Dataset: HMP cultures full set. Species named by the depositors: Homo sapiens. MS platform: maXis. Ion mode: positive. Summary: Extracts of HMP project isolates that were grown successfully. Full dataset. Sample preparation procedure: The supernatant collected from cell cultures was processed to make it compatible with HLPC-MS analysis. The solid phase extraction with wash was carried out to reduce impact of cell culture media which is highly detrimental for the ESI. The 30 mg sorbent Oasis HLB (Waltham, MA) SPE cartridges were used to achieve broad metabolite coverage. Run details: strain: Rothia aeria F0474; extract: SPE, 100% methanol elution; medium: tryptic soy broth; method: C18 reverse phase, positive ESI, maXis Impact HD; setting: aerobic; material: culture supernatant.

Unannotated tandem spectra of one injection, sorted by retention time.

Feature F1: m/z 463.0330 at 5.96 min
224.996=100
223.016=96
299.000=83
354.993=34
225.988=24
298.018=24
208.962=20
282.954=19
284.950=17
356.009=16
228.952=15
148.026=14
266.938=14
358.957=14
227.941=13
199.028=13
243.002=13
372.983=13
373.024=13
197.084=12
207.011=12
246.093=12
136.006=12
150.991=12
359.961=12
167.003=12
168.020=11
277.952=11
460.191=11
285.953=11
400.085=11
224.027=10
251.106=10
286.935=10
324.064=10
100.085=10

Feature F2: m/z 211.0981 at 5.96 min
211.097=100
155.110=18
194.082=12
170.934=11
98.032=10
127.016=10
148.978=8
154.038=7
86.072=7
96.055=7
167.023=7
193.045=6
166.082=5
167.092=5
185.112=5

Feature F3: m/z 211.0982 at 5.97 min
211.099=100
86.070=28
154.038=19
98.042=8
123.014=6
154.900=6
183.114=6
113.074=5
132.968=5
138.093=5
194.058=5
167.023=4
81.011=3

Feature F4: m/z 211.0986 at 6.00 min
211.100=100
114.064=15
98.032=10
200.943=9
204.896=8
155.121=8
86.076=7
154.039=7
96.052=7
135.060=6
183.107=6
168.099=3

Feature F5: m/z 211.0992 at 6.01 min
211.099=100
86.074=23
138.094=15
111.997=7
154.039=7
166.987=7
86.056=6
126.047=6
166.092=6
133.937=5
98.033=5

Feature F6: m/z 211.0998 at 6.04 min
211.100=100
86.072=16
183.110=7
138.092=6
204.891=5
98.033=5
169.059=5
195.072=4
155.088=4
164.892=4
166.085=4
127.057=3
129.939=3
153.033=3
173.093=3
143.021=3

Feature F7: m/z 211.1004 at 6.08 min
211.099=100
86.073=17
125.052=4
179.085=3
152.039=3
190.924=3
194.075=3
154.039=2
192.061=2
166.088=2
114.069=1
196.851=1

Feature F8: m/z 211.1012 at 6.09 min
211.099=100
86.073=22
183.106=12
154.035=10
183.073=9
153.032=8
98.029=7
148.980=7
138.100=6
149.968=6
97.972=6
139.098=6
166.055=5

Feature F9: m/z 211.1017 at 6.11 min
211.102=100
183.113=11
86.073=11
182.066=6
110.033=4
155.129=4
114.066=4
155.048=3
125.960=3
166.089=2
86.034=2
164.894=2

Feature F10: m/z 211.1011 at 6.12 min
211.101=100
86.073=34
98.031=13
114.067=7
190.922=6
97.041=6
154.047=5
155.050=5

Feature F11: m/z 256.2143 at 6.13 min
256.214=100
250.016=12
174.866=11
144.076=8
221.054=8
98.033=8
141.950=7
184.111=7
248.096=6
85.077=6
252.866=6
85.063=6
93.048=6
102.067=6
184.131=6
194.993=5
235.849=5
251.867=5
120.059=5
233.851=5

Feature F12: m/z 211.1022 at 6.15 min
211.101=100
86.075=13
183.112=13
114.063=12
196.015=10
201.837=5
184.112=5
86.060=5
120.930=4
155.048=4
153.050=3

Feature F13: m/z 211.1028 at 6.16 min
211.103=100
86.073=14
183.112=12
195.105=8
166.988=7
165.092=7
130.051=7
114.064=6
155.035=6
154.043=5
138.098=5
98.036=5
84.937=4
141.071=4

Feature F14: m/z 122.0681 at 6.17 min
105.043=100
97.984=25
106.040=10
116.949=10
94.044=7
105.018=7

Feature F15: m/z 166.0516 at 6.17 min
120.053=100
103.029=10
121.058=9
84.939=9
149.022=9
102.945=8
125.058=4
80.919=4
121.038=4
115.938=3
92.954=2

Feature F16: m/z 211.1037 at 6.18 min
211.103=100
98.036=18
183.113=13
86.056=11
154.039=11
138.099=10
84.026=8
86.074=7
178.930=7
155.123=6
115.064=5

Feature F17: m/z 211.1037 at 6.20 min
211.104=100
114.064=16
86.070=10
183.095=7
168.102=7
176.973=6
154.041=6
155.129=5
124.049=5
138.103=5
152.005=5
166.087=4
192.862=2

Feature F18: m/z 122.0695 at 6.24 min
105.045=100
122.069=36
104.039=8
77.922=8
104.979=7
106.042=7
98.914=5

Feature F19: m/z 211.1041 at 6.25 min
211.105=100
183.111=11
86.065=10
98.035=7
84.051=7
84.021=7
114.072=7
194.038=7
164.891=4
155.124=4
151.073=3
138.093=3

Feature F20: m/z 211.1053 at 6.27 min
211.105=100
86.073=40
183.114=17
154.043=15
98.031=11
169.048=10
168.102=9
121.076=8
127.057=7
138.096=7
113.009=6

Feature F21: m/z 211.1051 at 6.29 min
211.106=100
86.077=14
193.113=13
138.103=12
123.091=8
166.953=8
194.082=7
155.942=5
154.044=3

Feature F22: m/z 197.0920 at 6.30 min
197.092=100
169.101=24
154.034=12
98.035=10
125.939=9
153.034=9
141.100=9
80.926=8
100.050=7
86.955=7
86.077=6
136.926=5

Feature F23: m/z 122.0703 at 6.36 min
105.045=100
122.070=30
101.931=5
103.031=4

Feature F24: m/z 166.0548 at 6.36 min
120.055=100
103.032=17
166.055=15
121.057=11
131.025=10
149.029=8
143.966=6
86.076=6
104.034=5
77.017=5
80.927=5
140.016=5
124.064=5
84.939=5
138.028=4
80.035=4
125.056=4
117.971=3

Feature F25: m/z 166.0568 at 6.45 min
120.056=100
166.056=44
84.939=29
121.052=13
139.097=12
138.048=11
131.027=7
91.034=7
124.054=6
133.030=6
92.877=4

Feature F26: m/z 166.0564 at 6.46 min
120.056=100
166.059=37
103.034=16
84.939=10
127.032=7
125.057=6
150.043=6
83.040=6
121.061=6
161.979=6
139.094=5
78.040=3
124.062=3

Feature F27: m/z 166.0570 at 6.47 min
120.057=100
166.056=38
121.058=15
143.967=9
107.027=8
103.030=6
127.010=6
84.935=5
161.976=5
139.059=4
131.022=4
139.094=4
124.061=3

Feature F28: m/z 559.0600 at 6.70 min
559.060=100
373.046=6
357.025=4
227.009=3
226.009=3
268.969=3
225.014=2
299.027=2
245.060=2
371.044=2
241.998=1
302.023=1
361.985=1
254.117=1
358.031=1
75.027=1
152.125=1
164.903=1
355.017=1
268.917=1
448.705=1
80.930=1
255.999=1
402.892=1
207.075=1
431.022=1
282.993=1
306.010=1
253.876=1
263.100=1
300.012=1
372.061=1
478.873=1
208.984=1
218.964=1
241.002=1

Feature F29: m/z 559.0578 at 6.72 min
559.058=100
373.046=4
357.020=4
225.013=3
356.013=3
301.021=3
286.973=2
299.022=2
375.048=2
223.031=2
224.026=2
285.968=2
139.871=2
388.944=2
300.019=1
300.056=1
359.008=1
517.585=1
80.932=1
282.993=1
359.970=1
207.967=1
264.974=1
377.066=1
266.967=1
374.034=1
231.993=1
237.096=1
281.007=1
283.020=1
371.064=1
177.039=1
361.176=1
412.732=1
489.178=1
90.956=1

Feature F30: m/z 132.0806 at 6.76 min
86.079=100
132.082=43
96.990=24
123.053=14
120.006=13
111.002=12
116.951=12
86.058=8
109.999=6
87.077=5

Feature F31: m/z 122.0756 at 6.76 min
105.050=100
122.074=16
103.030=9

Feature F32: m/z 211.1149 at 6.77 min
211.115=100
86.080=18
183.137=13
114.070=11
169.019=9
127.109=6
138.106=6
154.049=6
171.992=5
151.090=5
169.068=5
184.069=4
209.170=4
166.096=4

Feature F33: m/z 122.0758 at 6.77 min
105.050=100
94.044=14

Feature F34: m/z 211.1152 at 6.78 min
211.116=100
86.078=16
98.041=12
138.107=11
183.122=9
154.053=8
114.071=8
155.059=6
83.043=5
136.102=4
189.019=4
209.102=3

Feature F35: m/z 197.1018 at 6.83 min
197.103=100
103.039=11
98.040=9
155.942=9
141.116=8
169.110=7
120.060=6
169.091=6
173.917=6
125.941=5
168.041=5
154.046=4
82.047=4

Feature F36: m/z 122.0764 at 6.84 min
105.050=100
122.074=8
101.492=7
106.992=5

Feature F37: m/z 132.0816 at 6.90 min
86.079=100
132.082=23
105.995=14
97.983=13
96.994=11
126.946=9
106.994=8
87.987=8
103.035=5
74.920=5

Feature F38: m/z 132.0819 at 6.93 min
86.078=100
132.082=44
109.005=25
87.082=16
86.053=5

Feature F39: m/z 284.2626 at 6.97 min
284.260=100
238.842=12
261.868=12
74.920=11
97.082=10
279.881=9
102.077=8
119.946=8
260.859=8
121.064=8
133.042=8
227.086=8
247.217=8
244.133=7
88.058=5
193.941=5
143.098=4

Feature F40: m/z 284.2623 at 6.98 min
284.265=100
261.864=22
251.880=22
281.859=13
241.241=12
107.067=12
246.882=11
258.855=10
220.837=10
238.849=9
243.849=8
208.105=7
279.879=6
